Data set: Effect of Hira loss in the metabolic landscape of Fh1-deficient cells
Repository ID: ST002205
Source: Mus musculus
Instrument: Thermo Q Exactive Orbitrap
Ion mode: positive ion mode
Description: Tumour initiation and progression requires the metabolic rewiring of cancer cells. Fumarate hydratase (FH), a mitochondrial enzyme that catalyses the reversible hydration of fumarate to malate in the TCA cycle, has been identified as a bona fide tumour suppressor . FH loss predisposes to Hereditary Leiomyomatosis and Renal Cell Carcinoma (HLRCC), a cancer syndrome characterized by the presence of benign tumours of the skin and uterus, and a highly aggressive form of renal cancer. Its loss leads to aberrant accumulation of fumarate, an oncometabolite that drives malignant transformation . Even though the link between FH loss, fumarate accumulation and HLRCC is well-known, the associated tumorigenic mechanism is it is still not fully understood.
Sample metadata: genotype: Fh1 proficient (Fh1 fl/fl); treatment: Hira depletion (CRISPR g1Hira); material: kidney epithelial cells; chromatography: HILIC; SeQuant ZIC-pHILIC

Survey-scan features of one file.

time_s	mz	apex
5	79.021	2.5e6
16	210.197	2.3e5
20	79.021	2.3e6
26	79.021	2.1e6
27	212.081	5.2e5
33	90.091	1.9e6
35	146.165	2.5e6
36	98.983	4.0e5
36	212.078	2.7e5
44	235.080	3.9e5
45	98.984	3.9e5
48	461.138	3.1e5
49	446.167	5.0e5
50	212.117	2.3e5
55	79.021	2.4e6
55	88.076	2.1e6
56	236.073	2.6e5
57	98.984	3.9e5
57	275.103	3.1e5
63	291.101	3.4e5
64	212.081	4.9e5
66	315.158	1.0e6
66	656.251	6.8e5
66	405.199	5.4e5
70	423.182	2.4e6
70	339.621	2.8e5
71	98.983	4.2e5
72	505.221	2.4e5
72	486.280	2.2e5
73	764.546	3.6e5
73	438.179	2.2e5
75	339.289	8.5e5
75	812.542	5.3e5
75	311.257	4.0e5
76	762.528	9.4e5
76	475.297	9.0e5
76	836.542	6.9e5
76	788.541	6.6e5
76	536.503	5.8e5
76	838.556	5.7e5
76	876.557	5.5e5
76	734.496	5.4e5
76	577.518	3.3e5
76	627.534	3.3e5
76	664.457	3.0e5
76	708.511	2.5e5
77	748.524	1.5e6
77	618.399	1.2e6
77	680.480	9.5e5
77	741.478	6.6e5
77	776.554	6.1e5
77	449.337	5.4e5
77	878.572	4.8e5
77	81.504	4.8e5
77	478.353	4.3e5
77	814.556	4.2e5
77	654.330	4.2e5
77	852.556	4.0e5
77	880.585	3.9e5
77	672.447	3.6e5
77	109.084	3.0e5
77	491.347	3.0e5
77	389.254	2.9e5
78	97.819	1.8e6
78	167.034	1.7e6
78	750.541	1.6e6
78	494.347	1.3e6
78	121.028	1.3e6
78	113.132	1.2e6
78	697.452	8.6e5
78	740.520	8.4e5
78	774.541	7.5e5
78	81.169	7.3e5
78	830.570	7.0e5
78	425.363	7.0e5
78	89.841	6.3e5
78	653.927	6.3e5
78	84.395	6.1e5
78	722.509	6.0e5
78	71.086	5.3e5
78	778.572	4.6e5
78	760.511	4.6e5
78	98.070	4.5e5
78	711.468	3.5e5
79	422.326	2.3e6
79	798.590	1.5e6
79	464.373	1.4e6
79	724.526	1.3e6
79	502.316	1.2e6
79	675.438	9.5e5
79	71.085	8.7e5
79	261.148	8.5e5
79	87.399	7.8e5
79	726.541	7.3e5
79	858.597	7.2e5
79	742.536	7.1e5
79	71.084	7.1e5
79	78.279	6.4e5
79	609.400	6.3e5
79	808.020	6.0e5
79	786.522	5.9e5
79	854.570	5.8e5
79	468.389	4.8e5
79	738.540	4.5e5
79	561.389	4.4e5
79	84.060	4.3e5
79	714.505	4.2e5
79	587.387	3.5e5
79	631.914	3.4e5
80	804.553	2.1e6
80	778.537	1.8e6
80	818.601	1.6e6
80	84.508	1.5e6
80	590.425	1.5e6
80	790.572	1.4e6
80	766.535	1.3e6
80	752.557	1.1e6
80	634.452	9.0e5
80	719.465	8.7e5
80	764.556	8.3e5
80	86.951	8.2e5
80	856.583	7.8e5
80	816.587	6.5e5
80	749.529	6.4e5
80	763.492	6.3e5
80	690.505	6.1e5
80	413.266	5.5e5
80	752.520	5.4e5
80	785.505	5.0e5
80	738.505	4.8e5
80	87.510	4.6e5
80	391.318	4.5e5
80	660.489	4.5e5
80	526.431	4.3e5
80	630.477	4.2e5
80	87.062	4.1e5
80	89.618	4.1e5
80	726.504	3.8e5
80	407.279	3.7e5
80	89.953	3.1e5
80	78.391	3.1e5
80	755.574	2.7e5
82	702.507	2.6e6
82	678.506	2.5e6
82	502.374	2.3e6
82	546.400	1.9e6
82	770.567	1.6e6
82	768.552	1.5e6
82	716.521	1.4e6
82	81.170	1.3e6
82	796.582	1.2e6
82	84.396	1.2e6
82	650.395	1.2e6
82	820.619	1.1e6
82	572.436	7.7e5
82	84.283	7.1e5
82	528.410	6.9e5
82	678.476	6.8e5
82	87.175	6.0e5
82	716.435	5.9e5
82	650.438	5.9e5
82	616.462	5.7e5
82	692.521	5.6e5
82	688.525	5.6e5
82	438.378	5.4e5
82	81.281	5.3e5
82	454.374	4.6e5
82	715.546	4.3e5
82	820.582	4.2e5
82	403.232	4.0e5
82	79.840	4.0e5
82	183.387	3.5e5
82	215.070	3.2e5
82	512.415	3.1e5
83	84.284	2.7e6
83	747.607	2.7e6
83	81.505	1.5e6
83	184.073	1.5e6
83	672.408	1.3e6
83	606.369	1.2e6
83	87.399	1.1e6
83	417.357	9.7e5
83	740.557	8.9e5
83	84.620	7.4e5
83	183.136	7.0e5
83	440.358	6.4e5
83	392.185	6.3e5
83	484.384	5.7e5
83	189.640	5.5e5
83	470.368	5.1e5
83	394.352	4.9e5
83	125.000	4.6e5
83	738.447	4.6e5
83	90.065	4.4e5
83	426.342	4.4e5
83	424.363	4.2e5
83	780.588	4.1e5
83	297.242	3.8e5
84	359.164	2.7e6
84	690.542	2.4e6
